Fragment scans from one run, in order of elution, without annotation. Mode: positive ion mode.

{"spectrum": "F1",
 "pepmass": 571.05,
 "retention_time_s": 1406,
 "msms": [[89.0586, 4075], [133.0855, 10000], [164.9248, 1678], [177.1089, 4258], [327.2007, 2974], [371.2245, 5146], [415.2494, 4045], [531.2586, 1560], [531.3913, 1765], [545.4007, 5259], [546.4109, 1978], [547.2382, 2179], [561.3704, 2510], [562.3820, 1835]]}

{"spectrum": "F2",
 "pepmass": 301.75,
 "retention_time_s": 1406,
 "msms": [[55.0536, 708], [57.0684, 635], [57.0705, 519], [67.0532, 590], [81.0671, 592], [81.0696, 560], [91.0527, 509], [109.0617, 468], [109.0998, 538], [135.0424, 4546], [161.0928, 6279], [161.0963, 10000], [164.9193, 581], [177.0472, 1066], [177.0528, 737], [203.1036, 635], [212.2389, 450], [297.2688, 549]]}

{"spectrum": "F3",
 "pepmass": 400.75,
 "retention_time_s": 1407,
 "msms": [[89.0559, 3464], [89.0585, 3638], [89.0625, 1952], [133.0838, 2327], [133.0871, 3354], [164.9174, 3047], [164.9211, 3264], [184.8876, 2542], [283.2640, 4587], [311.2894, 2739], [311.2943, 2844], [311.3042, 1908], [311.3092, 2119], [327.0760, 10000], [328.0822, 2546], [369.1256, 5322], [369.1364, 2445], [388.4016, 2173]]}

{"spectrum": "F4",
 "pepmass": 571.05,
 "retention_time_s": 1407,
 "msms": [[89.0572, 6172], [133.0854, 10000], [133.0919, 1761], [177.1107, 4622], [221.1366, 1168], [327.2004, 6411], [371.2296, 6133], [371.2378, 3857], [415.2577, 3787], [540.4448, 1171], [540.4546, 1138], [545.3872, 1263], [545.3937, 1954], [545.4003, 2332], [545.4069, 1570], [545.4200, 1208], [561.3700, 1426], [561.3833, 1444]]}

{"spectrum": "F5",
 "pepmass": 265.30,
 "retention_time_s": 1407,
 "msms": [[55.0525, 632], [57.0684, 2235], [69.0683, 553], [71.0848, 407], [74.0589, 440], [88.0743, 1427], [102.0886, 930], [102.0914, 923], [102.0943, 524], [158.1504, 455], [256.2637, 10000], [256.2749, 1664], [256.2862, 438], [257.2625, 1195], [257.2670, 1132], [257.2715, 1061]]}

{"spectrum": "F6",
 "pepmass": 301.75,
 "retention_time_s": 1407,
 "msms": [[55.0515, 521], [57.0684, 1045], [81.0671, 469], [91.0514, 582], [91.0554, 556], [93.0704, 464], [105.0659, 461], [109.0617, 484], [109.0998, 438], [135.0424, 6133], [146.0696, 452], [161.0945, 10000], [161.0999, 5405], [164.9211, 726], [177.0509, 1068], [177.0602, 593], [184.8914, 472], [281.0498, 461]]}

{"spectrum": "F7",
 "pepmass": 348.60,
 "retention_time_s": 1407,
 "msms": [[57.0684, 2883], [73.0440, 2268], [89.0545, 4299], [89.0585, 6465], [133.0822, 4136], [133.0854, 3643], [164.9174, 2377], [192.0993, 3027], [203.0516, 2512], [210.1072, 10000], [326.9567, 2871], [326.9669, 4380], [327.0735, 7114], [327.0811, 6353], [327.0887, 5845], [328.0771, 3088], [328.0847, 2695], [338.3397, 2585]]}

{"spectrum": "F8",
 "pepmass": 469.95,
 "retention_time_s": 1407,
 "msms": [[89.0572, 2676], [133.0822, 2284], [164.9174, 3052], [180.8952, 1666], [387.1189, 2023], [443.1978, 3652], [443.3249, 3677], [443.3397, 3760], [444.3393, 1791], [455.3136, 10000], [456.3116, 3479], [457.3077, 2058], [457.3228, 2695], [459.1709, 3491], [459.1829, 3748], [461.3122, 1582]]}

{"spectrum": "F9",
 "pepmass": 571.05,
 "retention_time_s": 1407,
 "msms": [[89.0612, 3179], [133.0854, 10000], [164.9174, 2993], [177.1125, 4233], [327.2004, 3884], [371.2242, 3718], [415.2549, 3757], [531.2485, 2444], [531.3780, 2125], [545.4003, 9839], [546.4105, 4216], [561.3700, 5596], [562.3816, 2322]]}

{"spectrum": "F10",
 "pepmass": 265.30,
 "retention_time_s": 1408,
 "msms": [[55.0515, 564], [55.0546, 415], [57.0695, 1910], [69.0683, 533], [71.0848, 758], [88.0716, 746], [88.0743, 1033], [102.0858, 480], [102.0886, 1005], [256.2637, 10000], [257.2647, 1138], [257.2692, 1427]]}

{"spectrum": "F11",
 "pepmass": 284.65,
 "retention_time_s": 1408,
 "msms": [[55.0536, 5543], [57.0695, 9238], [67.0521, 5053], [69.0683, 5858], [71.0825, 3511], [81.0683, 6248], [83.0854, 5499], [89.0611, 10000], [95.0856, 5560], [107.0857, 7846], [109.0983, 3691], [164.9138, 3991], [164.9210, 4409], [201.0442, 8954], [250.9654, 7246], [266.9988, 8130], [279.0928, 6861], [282.2796, 5679]]}

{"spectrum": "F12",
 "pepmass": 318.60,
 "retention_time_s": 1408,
 "msms": [[57.0684, 998], [89.0558, 812], [89.0585, 988], [135.0408, 2751], [161.0945, 4795], [311.1606, 1338], [311.1655, 1361], [312.3131, 1357], [312.3305, 10000], [312.3528, 4187], [312.3627, 2421], [313.3236, 2186], [313.3311, 2371], [313.3385, 1422], [313.3485, 829], [313.3535, 809], [313.3609, 875], [313.3733, 613]]}

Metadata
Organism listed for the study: Water
Material: drinking water passive sampler extract
Method: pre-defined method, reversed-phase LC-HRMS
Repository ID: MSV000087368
